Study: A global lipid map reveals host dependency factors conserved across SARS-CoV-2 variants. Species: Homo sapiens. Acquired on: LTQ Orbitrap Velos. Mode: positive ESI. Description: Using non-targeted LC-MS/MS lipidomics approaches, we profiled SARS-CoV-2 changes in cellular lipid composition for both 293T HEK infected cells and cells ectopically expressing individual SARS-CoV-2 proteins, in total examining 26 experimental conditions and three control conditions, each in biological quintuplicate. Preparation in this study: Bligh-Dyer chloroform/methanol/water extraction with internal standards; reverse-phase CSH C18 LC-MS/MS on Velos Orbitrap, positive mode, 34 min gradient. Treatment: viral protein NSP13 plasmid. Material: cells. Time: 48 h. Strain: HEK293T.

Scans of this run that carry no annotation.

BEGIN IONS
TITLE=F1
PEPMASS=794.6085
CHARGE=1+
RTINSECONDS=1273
184.042 100
480.375 4
554.426 13
652.702 5
653.590 63
END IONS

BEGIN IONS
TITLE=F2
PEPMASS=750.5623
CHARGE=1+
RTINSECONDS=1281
184.021 100
185.070 27
186.071 7
359.253 2
364.260 4
386.291 2
387.318 3
390.289 6
392.439 7
607.526 2
608.683 3
609.429 2
625.568 10
626.625 12
663.493 12
705.607 3
706.510 16
707.498 14
732.602 2
END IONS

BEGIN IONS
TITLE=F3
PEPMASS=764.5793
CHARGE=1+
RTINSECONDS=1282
184.082 2
361.265 3
378.304 100
387.320 52
404.333 9
663.569 3
746.598 16
END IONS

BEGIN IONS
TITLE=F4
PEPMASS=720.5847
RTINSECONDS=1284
184.027 100
184.997 27
186.074 11
479.414 4
480.413 5
578.524 2
579.630 10
END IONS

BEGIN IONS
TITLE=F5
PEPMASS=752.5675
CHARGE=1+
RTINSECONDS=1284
184.009 3
185.102 2
266.310 6
292.294 3
362.322 2
363.266 30
364.245 98
389.291 52
390.256 100
611.503 85
693.523 5
708.456 4
709.632 5
734.566 30
END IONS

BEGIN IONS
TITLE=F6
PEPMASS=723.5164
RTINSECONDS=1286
95.086 5
104.083 3
120.967 21
133.087 5
146.983 33
177.114 3
184.075 41
185.078 27
186.079 33
187.082 7
188.082 5
265.253 3
291.235 3
294.928 3
321.287 3
478.339 3
504.718 4
551.340 3
552.332 5
574.902 3
577.523 21
599.506 27
603.539 77
608.396 8
625.520 100
626.901 4
647.769 3
680.477 7
END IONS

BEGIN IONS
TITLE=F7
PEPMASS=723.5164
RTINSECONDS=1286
184.087 7
185.085 3
186.126 4
577.619 4
599.552 36
603.555 10
608.553 3
625.555 100
663.695 7
664.560 23
680.639 4
705.709 4
706.633 7
END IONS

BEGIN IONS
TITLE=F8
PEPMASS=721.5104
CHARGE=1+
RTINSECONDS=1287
133.086 6
143.946 2
184.074 100
185.078 41
186.079 44
187.082 9
322.188 2
324.029 3
416.783 2
503.848 2
607.405 2
631.264 2
670.534 2
685.719 2
END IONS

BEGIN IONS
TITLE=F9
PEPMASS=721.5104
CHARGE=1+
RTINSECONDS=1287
177.201 2
184.034 100
185.063 52
186.098 46
187.057 9
188.036 7
221.156 3
309.221 3
335.343 2
439.381 3
462.357 4
478.848 2
480.577 3
481.495 2
482.482 16
579.593 5
581.570 4
607.567 5
661.550 2
662.846 15
663.459 94
678.611 3
679.575 7
687.721 3
704.750 9
705.545 35
END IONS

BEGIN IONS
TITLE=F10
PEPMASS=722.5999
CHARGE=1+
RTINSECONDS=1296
184.074 100
185.078 27
186.079 11
END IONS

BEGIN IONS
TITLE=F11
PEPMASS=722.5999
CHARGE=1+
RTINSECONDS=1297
184.029 100
185.036 30
186.040 12
END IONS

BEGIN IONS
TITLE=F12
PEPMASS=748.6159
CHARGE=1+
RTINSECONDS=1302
184.003 100
185.031 27
185.995 8
386.201 6
483.193 4
607.513 13
625.518 5
705.471 81
END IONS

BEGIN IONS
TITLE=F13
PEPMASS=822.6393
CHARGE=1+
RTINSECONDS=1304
184.023 100
184.999 8
552.289 2
553.345 3
639.534 18
681.589 3
763.442 89
764.065 2
END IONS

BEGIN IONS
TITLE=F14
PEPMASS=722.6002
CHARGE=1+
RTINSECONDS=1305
184.074 100
185.078 26
186.079 11
END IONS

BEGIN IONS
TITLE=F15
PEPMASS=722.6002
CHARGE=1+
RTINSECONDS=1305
184.019 100
185.007 31
186.000 14
705.527 5
END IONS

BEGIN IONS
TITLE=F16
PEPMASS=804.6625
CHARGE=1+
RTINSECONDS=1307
93.071 6
95.086 4
107.086 4
120.967 12
146.982 14
148.822 4
164.010 24
184.075 100
185.077 17
186.079 9
187.084 4
355.320 6
385.277 4
386.282 7
390.279 9
399.681 5
415.326 18
418.312 4
464.351 6
617.195 4
621.528 10
627.399 5
641.558 15
663.538 50
708.507 4
745.520 16
761.521 12
803.106 4
END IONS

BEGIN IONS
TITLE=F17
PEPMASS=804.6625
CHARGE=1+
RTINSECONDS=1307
183.977 10
186.101 6
309.310 4
385.235 8
386.228 8
390.275 51
415.312 36
418.514 15
419.452 12
420.341 14
430.258 3
464.497 5
465.359 3
605.597 12
619.534 60
621.581 9
663.535 97
664.647 12
681.727 9
744.650 6
745.542 100
746.604 47
760.710 14
761.542 78
762.534 8
768.748 4
774.762 12
786.573 30
END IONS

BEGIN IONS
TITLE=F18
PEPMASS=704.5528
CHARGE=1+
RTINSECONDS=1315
95.086 4
109.102 4
111.117 3
122.105 3
135.118 3
184.075 8
248.247 3
266.259 3
266.285 13
267.289 17
268.293 5
285.302 3
286.304 3
311.262 3
313.275 6
314.281 5
339.291 62
340.295 100
341.298 73
364.264 8
365.265 15
366.271 8
439.305 3
440.308 3
501.305 3
549.949 3
585.547 4
684.319 3
END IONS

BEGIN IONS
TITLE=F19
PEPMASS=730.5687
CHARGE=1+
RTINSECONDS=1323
95.086 4
96.089 3
97.102 3
109.102 3
111.117 2
112.120 3
121.102 4
122.105 2
135.117 2
184.075 14
265.253 4
266.257 3
292.301 6
293.305 9
294.307 4
311.317 3
339.291 55
340.295 100
341.297 49
390.279 6
391.283 11
392.286 9
712.559 2
END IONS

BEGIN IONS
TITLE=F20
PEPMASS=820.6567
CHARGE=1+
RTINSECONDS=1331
183.959 41
524.358 3
552.397 5
635.635 5
679.549 20
760.694 5
761.579 41
762.565 100
777.507 3
784.464 2
785.633 2
802.694 5
END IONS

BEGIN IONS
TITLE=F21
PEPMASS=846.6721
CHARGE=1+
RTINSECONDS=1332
184.042 33
578.430 7
661.653 100
786.601 3
787.919 7
788.700 49
END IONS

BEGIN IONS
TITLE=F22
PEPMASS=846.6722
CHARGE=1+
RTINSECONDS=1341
661.655 67
705.618 100
706.242 5
786.593 5
787.787 5
788.675 62
END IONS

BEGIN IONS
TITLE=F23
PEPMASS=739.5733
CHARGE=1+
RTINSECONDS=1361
164.070 5
264.295 43
265.294 11
400.300 12
558.620 44
559.668 34
560.689 10
561.695 6
576.647 18
577.730 14
615.651 5
695.574 100
696.583 97
END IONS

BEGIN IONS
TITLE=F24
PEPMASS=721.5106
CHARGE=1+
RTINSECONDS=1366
109.102 2
120.967 4
184.074 100
185.078 14
580.543 2
END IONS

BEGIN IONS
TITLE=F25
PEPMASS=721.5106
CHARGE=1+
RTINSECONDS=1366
184.036 100
185.052 14
197.081 2
293.283 3
422.887 2
435.345 4
437.275 8
441.244 3
467.255 8
481.275 21
575.443 3
577.910 4
578.552 17
579.574 25
580.546 83
581.231 4
583.667 4
597.479 11
601.625 30
623.616 100
633.480 3
661.557 2
677.470 2
702.592 4
703.681 10
END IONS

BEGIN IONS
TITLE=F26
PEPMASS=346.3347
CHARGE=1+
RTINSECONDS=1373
81.116 8
95.126 10
98.092 10
100.112 4
101.102 3
109.133 5
110.140 5
111.105 5
112.109 5
114.124 4
115.133 4
121.039 21
122.065 5
123.137 3
125.159 3
130.131 3
135.080 22
136.153 7
149.111 13
153.122 3
158.206 7
163.135 5
164.193 3
172.187 7
253.282 9
254.295 54
272.299 100
328.276 5
END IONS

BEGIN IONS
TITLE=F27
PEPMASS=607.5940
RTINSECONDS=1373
95.087 4
109.102 8
123.003 4
123.974 3
184.068 6
342.312 5
401.887 4
417.164 3
439.206 16
471.048 3
495.269 100
551.331 67
582.811 4
601.359 3
END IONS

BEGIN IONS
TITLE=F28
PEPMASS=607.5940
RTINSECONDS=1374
299.279 18
300.261 36
301.207 25
341.321 4
342.277 5
343.317 4
346.317 14
347.328 31
348.331 28
495.338 17
551.274 100
570.694 5
571.689 12
572.556 83
589.362 14
590.536 77
END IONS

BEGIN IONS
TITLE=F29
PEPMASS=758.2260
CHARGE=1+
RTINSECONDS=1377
91.058 10
149.046 45
167.057 26
184.075 7
221.086 27
223.065 3
225.044 29
239.097 28
281.053 34
285.012 13
295.105 3
299.064 100
326.967 2
341.020 21
344.979 18
355.072 39
359.031 73
400.987 3
415.040 47
418.998 3
429.092 16
475.007 6
503.111 4
END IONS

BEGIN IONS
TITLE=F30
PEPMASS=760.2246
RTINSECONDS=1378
149.046 48
167.057 28
184.074 55
221.086 30
225.045 30
239.097 28
241.093 10
281.053 30
282.054 13
283.051 14
299.064 100
300.064 39
301.061 51
341.020 14
343.018 10
355.073 32
356.072 18
357.070 29
359.031 50
360.031 27
361.028 44
415.039 31
416.040 26
417.038 49
429.092 18
430.092 14
431.090 28
505.109 17
END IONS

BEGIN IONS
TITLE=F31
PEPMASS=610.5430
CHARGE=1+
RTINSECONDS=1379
221.194 1
265.233 3
283.270 5
299.266 4
311.365 1
312.367 9
321.312 9
345.370 2
346.367 11
355.007 6
367.365 3
368.324 44
369.426 4
371.301 1
552.467 1
567.464 1
591.854 1
592.618 2
593.372 1
610.551 100
END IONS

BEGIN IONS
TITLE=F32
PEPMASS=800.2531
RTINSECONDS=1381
184.080 100
185.086 8
533.519 2
621.687 6
622.742 3
657.997 4
658.673 22
659.692 6
739.635 5
740.700 20
741.678 4
781.770 6
782.765 2
END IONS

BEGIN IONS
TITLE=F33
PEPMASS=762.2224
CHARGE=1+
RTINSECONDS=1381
91.058 10
149.046 29
151.042 12
167.056 18
184.074 100
185.078 11
221.086 11
225.044 12
227.041 9
239.096 12
241.094 10
281.052 11
282.053 9
283.051 11
299.063 30
300.064 21
301.061 36
302.061 10
343.018 9
357.069 15
359.030 18
360.031 14
361.028 33
362.029 13
363.025 12
417.036 17
418.038 9
419.035 10
END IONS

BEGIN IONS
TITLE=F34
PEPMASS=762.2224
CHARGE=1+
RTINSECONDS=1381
184.066 70
281.048 65
282.075 53
283.069 100
284.055 26
285.096 20
341.020 11
342.154 9
343.042 25
344.117 9
345.132 17
355.154 10
357.073 15
417.060 16
429.130 12
430.215 28
431.127 53
432.098 22
433.114 31
503.057 18
504.199 21
505.150 76
506.174 54
507.112 85
620.666 42
621.598 24
637.571 17
638.692 28
END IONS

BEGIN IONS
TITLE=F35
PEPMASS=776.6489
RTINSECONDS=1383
164.009 5
184.074 100
185.078 23
186.079 8
635.541 3
733.519 10
END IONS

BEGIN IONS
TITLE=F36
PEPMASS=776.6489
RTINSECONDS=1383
184.016 100
185.035 26
186.017 7
414.383 5
483.202 3
635.572 11
653.669 5
733.492 85
734.147 3
END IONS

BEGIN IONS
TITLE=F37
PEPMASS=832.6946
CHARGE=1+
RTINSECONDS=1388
96.910 6
114.944 7
127.932 5
127.947 6
144.041 5
146.837 6
184.074 100
247.860 6
324.126 7
334.976 6
371.910 6
381.302 6
403.301 6
415.325 14
493.122 6
537.621 7
615.073 6
750.539 16
756.357 7
774.543 90
END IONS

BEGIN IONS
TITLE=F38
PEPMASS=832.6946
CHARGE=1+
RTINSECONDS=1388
184.101 9
309.377 3
415.408 3
416.225 4
418.246 47
444.264 3
447.366 5
492.398 4
493.322 6
503.154 3
523.443 8
551.542 4
565.601 4
590.663 4
647.709 15
687.722 3
691.683 46
730.330 16
731.521 54
745.533 6
750.592 4
772.825 10
773.818 19
774.583 100
775.593 7
789.588 7
814.669 17
815.631 3
END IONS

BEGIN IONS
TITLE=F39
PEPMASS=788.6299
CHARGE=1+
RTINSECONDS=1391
184.012 13
392.270 4
589.619 2
728.781 2
730.075 16
730.829 100
END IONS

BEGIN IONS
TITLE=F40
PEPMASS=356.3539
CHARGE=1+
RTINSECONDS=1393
82.072 2
86.052 2
102.053 3
246.179 5
248.989 4
256.171 6
268.066 10
279.232 3
280.298 2
287.124 10
298.264 1
320.326 5
325.189 5
337.391 4
356.350 100
END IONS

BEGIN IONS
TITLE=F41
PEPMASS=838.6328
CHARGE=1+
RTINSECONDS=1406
146.983 100
467.256 4
633.585 45
652.604 2
653.608 9
654.611 30
655.564 65
778.604 13
779.559 25
838.634 10
END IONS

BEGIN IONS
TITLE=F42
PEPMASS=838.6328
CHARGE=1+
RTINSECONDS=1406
655.615 18
777.769 8
778.755 50
779.856 100
END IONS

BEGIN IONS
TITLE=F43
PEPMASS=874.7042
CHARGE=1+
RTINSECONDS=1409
184.085 3
504.475 2
688.877 3
689.726 73
691.645 4
733.629 100
782.659 2
814.143 3
814.858 6
815.676 32
816.644 15
844.306 4
END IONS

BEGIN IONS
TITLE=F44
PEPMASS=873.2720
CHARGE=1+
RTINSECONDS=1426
499.248 2
687.763 2
689.603 3
709.808 2
710.853 3
728.416 3
731.629 79
732.606 47
749.736 12
788.648 6
790.618 12
791.621 5
812.643 2
813.672 55
814.630 37
815.797 3
829.544 100
830.595 72
854.696 3
855.766 4
END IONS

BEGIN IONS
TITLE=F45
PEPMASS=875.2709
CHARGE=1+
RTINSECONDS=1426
184.029 100
185.162 5
450.507 4
465.269 6
488.105 6
510.406 8
550.607 13
562.664 4
564.688 8
565.608 6
669.464 10
689.677 15
731.914 12
733.520 33
734.765 11
741.523 5
787.599 8
790.757 17
802.567 14
807.914 8
815.534 81
816.624 38
818.616 6
824.482 7
829.472 10
831.103 16
831.720 9
856.952 5
END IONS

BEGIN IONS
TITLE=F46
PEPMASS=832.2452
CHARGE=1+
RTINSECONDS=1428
149.046 29
167.057 16
184.075 18
185.078 3
221.086 31
225.044 23
239.097 35
281.053 19
285.012 25
295.105 2
299.064 59
341.020 9
344.979 10
355.072 100
359.031 34
373.083 2
400.987 6
415.039 25
418.998 8
429.092 6
489.058 3
END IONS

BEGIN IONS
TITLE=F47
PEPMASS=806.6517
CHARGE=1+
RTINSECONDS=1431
120.967 1
164.009 3
184.074 13
185.078 2
186.080 1
643.605 2
665.589 2
745.602 2
746.598 1
763.565 3
788.597 1
806.654 100
END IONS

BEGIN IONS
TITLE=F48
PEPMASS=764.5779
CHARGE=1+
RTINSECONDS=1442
146.983 29
184.074 2
600.611 4
618.621 3
640.604 100
END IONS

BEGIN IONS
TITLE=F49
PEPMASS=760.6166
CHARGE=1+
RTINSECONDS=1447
184.036 29
364.192 17
365.261 21
366.258 10
367.316 20
368.308 37
369.300 19
392.302 69
393.268 100
394.281 52
395.336 5
396.328 9
397.334 7
420.389 2
421.284 4
422.352 3
619.599 8
741.622 6
742.590 44
END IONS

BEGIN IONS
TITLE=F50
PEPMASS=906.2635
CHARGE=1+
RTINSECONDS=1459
149.046 45
167.056 24
184.074 4
221.086 43
225.044 50
239.096 54
276.953 4
281.052 25
285.010 31
299.063 64
324.029 6
341.018 22
344.978 5
355.072 94
356.351 5
359.030 100
400.984 9
404.343 4
415.039 18
418.996 7
429.089 32
441.158 4
470.789 5
475.007 7
499.554 4
532.252 4
685.893 4
745.928 4
END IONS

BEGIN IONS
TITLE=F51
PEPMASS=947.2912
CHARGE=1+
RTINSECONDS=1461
286.976 19
368.026 39
373.085 18
417.421 27
507.434 15
531.475 18
552.284 11
553.563 20
589.426 30
621.453 9
664.555 92
665.627 27
715.541 26
762.032 14
802.723 40
804.615 11
840.910 16
851.881 13
855.042 16
862.732 12
879.740 13
886.605 44
887.824 100
888.700 69
908.791 10
916.370 19
929.608 74
930.258 21
END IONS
